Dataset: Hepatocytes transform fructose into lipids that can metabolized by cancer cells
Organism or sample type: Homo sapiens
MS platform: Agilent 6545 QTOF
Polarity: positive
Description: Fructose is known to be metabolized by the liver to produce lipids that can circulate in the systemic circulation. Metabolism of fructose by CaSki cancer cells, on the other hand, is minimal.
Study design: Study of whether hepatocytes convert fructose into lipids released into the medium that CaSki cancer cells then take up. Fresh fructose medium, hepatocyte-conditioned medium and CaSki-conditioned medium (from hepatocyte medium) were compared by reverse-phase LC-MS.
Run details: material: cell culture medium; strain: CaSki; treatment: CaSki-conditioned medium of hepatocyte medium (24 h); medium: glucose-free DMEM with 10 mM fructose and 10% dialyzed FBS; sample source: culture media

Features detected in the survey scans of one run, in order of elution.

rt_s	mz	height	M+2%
37	804.5	3.9e2	-
40	764.8	2.9e2	-
43	588.8	3.8e2	-
44	1342.7	2.8e2	-
45	484.4	2.9e2	-
49	521.3	2.2e2	-
50	880.8	3.6e2	-
50	214.9	3.9e2	-
51	760.5	3.1e2	-
55	1342.7	2.9e2	-
55	412.9	4.2e2	-
58	892.5	2.8e2	-
59	566.8	4.2e2	-
59	529.4	3.0e2	-
59	1254.7	3.7e2	-
62	990.7	2.2e2	-
63	1452.7	3.1e2	-
64	764.8	2.8e2	-
65	440.9	4.5e2	-
65	487.4	4.1e2	-
66	588.8	3.5e2	-
67	892.5	3.5e2	-
69	390.9	4.6e2	-
69	214.9	3.3e2	-
72	892.5	3.2e2	-
73	880.8	3.1e2	-
76	768.5	6.3e2	-
76	362.8	4.8e2	-
76	1100.3	4.5e2	-
76	322.1	4.5e2	-
77	1347.2	4.4e2	-
77	1153.4	3.0e2	-
78	243.2	5.7e2	-
78	325.1	4.2e2	-
78	565.3	4.0e2	-
78	215.1	2.9e2	-
79	575.1	5.4e2	-
79	233.1	5.5e2	-
79	169.1	5.1e2	-
79	158.1	5.1e2	-
